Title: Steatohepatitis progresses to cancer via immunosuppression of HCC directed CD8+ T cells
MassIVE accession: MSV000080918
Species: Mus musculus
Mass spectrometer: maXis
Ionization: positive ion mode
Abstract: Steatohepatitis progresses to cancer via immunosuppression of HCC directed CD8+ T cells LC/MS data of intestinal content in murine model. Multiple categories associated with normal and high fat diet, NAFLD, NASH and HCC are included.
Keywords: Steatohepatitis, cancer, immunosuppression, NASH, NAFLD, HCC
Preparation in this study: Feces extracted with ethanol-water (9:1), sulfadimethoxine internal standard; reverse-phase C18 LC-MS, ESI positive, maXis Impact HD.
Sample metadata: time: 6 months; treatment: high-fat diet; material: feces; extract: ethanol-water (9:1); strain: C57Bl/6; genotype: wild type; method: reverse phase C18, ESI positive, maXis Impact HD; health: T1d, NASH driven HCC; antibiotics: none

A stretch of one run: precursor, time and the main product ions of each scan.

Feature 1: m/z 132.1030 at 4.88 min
strong (>30%): 86.099 132.103
medium (5-30%): 86.056
weak (<5%): 114.055

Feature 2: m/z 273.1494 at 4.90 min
strong (>30%): 159.085 181.058 188.080 189.043 196.098 196.859 223.120 232.128 241.121 270.147 271.148 271.205
medium (5-30%): 122.099 196.120 214.109 215.914 233.100 262.101

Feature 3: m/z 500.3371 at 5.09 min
strong (>30%): 500.338
medium (5-30%): 126.022 210.145 462.269 480.273 498.282
weak (<5%): 138.130 184.136 185.134 245.189 311.196 337.253 355.258 463.275 481.288 482.328 497.279 498.333

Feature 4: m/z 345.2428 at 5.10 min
strong (>30%): 145.103 253.195 327.232 345.241
medium (5-30%): 95.088 131.089 135.120 139.109 161.135 183.114 186.147 217.123 218.090 223.112 254.198 313.672 328.236 343.267

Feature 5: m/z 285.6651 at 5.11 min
strong (>30%): 215.118 224.125 233.128 242.134 251.141 260.147 263.150 272.156
medium (5-30%): 95.088 159.121 161.134 178.097 179.086 190.091 191.106 197.112 205.094 206.114

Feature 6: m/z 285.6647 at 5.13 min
strong (>30%): 215.118 224.124 233.132 242.137 251.140 260.146 263.157 272.157
medium (5-30%): 133.102 150.136 187.109 190.092 200.116 203.102 206.114 236.137 269.119 271.121

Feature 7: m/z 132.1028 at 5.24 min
strong (>30%): 86.098 132.101
weak (<5%): 75.027

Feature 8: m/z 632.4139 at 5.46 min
strong (>30%): 447.242 632.412
medium (5-30%): 159.119 355.265 373.274 391.285 409.208 411.224 429.230 430.234 448.247 465.249 605.900 623.409 623.896
weak (<5%): 173.135 463.244 630.407

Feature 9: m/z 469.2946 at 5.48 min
strong (>30%): 429.232 437.280 446.280 446.784 447.242
medium (5-30%): 135.119 159.121 355.263 411.221 430.238 431.275 436.276 437.778 445.271 448.252 448.779 457.785 465.250

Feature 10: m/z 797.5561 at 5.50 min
strong (>30%): 353.249 371.258 372.263 389.268
medium (5-30%): 245.152 311.199 335.241 354.252 355.264 373.268 387.254 388.251 390.274 391.279 392.284 407.279 408.277
weak (<5%): 369.238

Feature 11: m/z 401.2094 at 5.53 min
strong (>30%): 145.064 308.165 383.204 401.208
medium (5-30%): 105.070 179.047 193.136 222.184 223.169 239.148 241.194 247.217 262.184 274.180 278.159 280.169 355.259 384.204

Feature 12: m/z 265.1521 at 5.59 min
strong (>30%): 215.123 223.118 232.120 233.128 241.126 242.138 251.139 253.141 254.147
medium (5-30%): 151.061 159.117 190.098 206.114 214.111 224.124 244.133 250.132 262.143

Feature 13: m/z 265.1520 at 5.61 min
strong (>30%): 224.125 232.123 233.127 241.127
medium (5-30%): 114.973 187.907 195.090 205.113 214.109 215.078 215.118 217.073 223.124 242.134 250.132 251.141 254.143 263.152

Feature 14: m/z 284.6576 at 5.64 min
strong (>30%): 214.114 223.115 224.122 232.124 241.128 250.135 253.132 271.143
medium (5-30%): 186.087 209.128 233.129 239.096 241.093 242.131 259.143 262.140 263.148 273.149

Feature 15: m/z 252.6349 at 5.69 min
strong (>30%): 170.079 183.086 223.113 224.121 232.123 240.186 241.096 241.125 241.156 242.133 251.059
medium (5-30%): 97.065 177.083 191.110 197.114 213.092 225.085 232.057

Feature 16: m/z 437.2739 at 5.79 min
strong (>30%): 355.262 356.270
medium (5-30%): 158.118 185.141 213.164 267.208 355.196 373.277 391.729 400.232 401.257 401.753 409.181 409.252 410.190 427.193 428.271 437.278

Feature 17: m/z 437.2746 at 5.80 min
strong (>30%): 355.264 356.268
medium (5-30%): 187.147 199.148 213.169 373.269 391.227 400.240 407.171 408.173 409.187 409.744 411.217 427.193 428.199 428.232 428.268 435.278

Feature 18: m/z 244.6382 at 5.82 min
strong (>30%): 224.125 233.130 242.135
medium (5-30%): 105.073 183.086 190.099 193.043 203.100 215.119
weak (<5%): 81.070 129.071 159.119 189.045 234.130

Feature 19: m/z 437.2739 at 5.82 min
strong (>30%): 355.264
medium (5-30%): 227.179 261.196 356.266 357.268 359.141 373.275 382.729 389.158 391.230 400.231 400.726 401.245 405.157 409.185 411.237 427.183 435.291

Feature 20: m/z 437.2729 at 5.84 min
strong (>30%): 355.263
medium (5-30%): 107.087 201.161 255.207 356.262 357.268 389.161 400.272 400.766 401.240 407.164 409.183 409.242 410.194 427.194 427.256 428.271 437.268

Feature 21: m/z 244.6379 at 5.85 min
strong (>30%): 233.130 242.135
medium (5-30%): 215.124 224.126
weak (<5%): 206.114 243.137

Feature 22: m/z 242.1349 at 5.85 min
strong (>30%): 224.126 233.130 242.135
medium (5-30%): 170.079 215.121 230.792
weak (<5%): 183.121 211.136

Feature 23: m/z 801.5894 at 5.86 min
strong (>30%): 355.264 373.274
medium (5-30%): 356.268 374.277 375.280 391.285 392.288
weak (<5%): 159.117 213.163 337.255

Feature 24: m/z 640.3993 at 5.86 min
strong (>30%): 355.267 373.276 374.277 409.184
medium (5-30%): 135.120 155.070 215.180 230.249 337.253 356.268 391.272 410.189 425.202 427.201 428.198 429.197 445.207 468.277

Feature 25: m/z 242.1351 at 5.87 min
strong (>30%): 224.125 233.131 242.135
medium (5-30%): 215.116
weak (<5%): 81.073 105.071 183.088 197.109 199.145 203.100 206.116

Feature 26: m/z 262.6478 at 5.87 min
strong (>30%): 224.124 233.130 242.136
medium (5-30%): 206.112 215.121 251.147 254.149 261.138
weak (<5%): 191.103 220.016

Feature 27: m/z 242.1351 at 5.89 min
strong (>30%): 224.124 233.130 242.136
medium (5-30%): 81.072 215.119
weak (<5%): 147.105 159.119 170.080 184.094 185.050 186.144 203.061 206.114 213.066 214.103 231.091 239.174

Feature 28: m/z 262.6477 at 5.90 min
strong (>30%): 224.124 233.130 242.135
medium (5-30%): 197.100 206.111 215.118 251.141
weak (<5%): 145.107 261.125

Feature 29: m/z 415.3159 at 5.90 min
strong (>30%): 397.312 413.304 415.320
medium (5-30%): 107.087 145.103 147.119 159.116 171.117 187.144 199.147 213.166 227.184 337.255 355.254 357.278 373.268 374.268 398.305

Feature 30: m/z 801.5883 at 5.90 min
strong (>30%): 355.263 373.273
medium (5-30%): 356.266 374.278 391.283 392.287 801.587
weak (<5%): 245.153 357.272
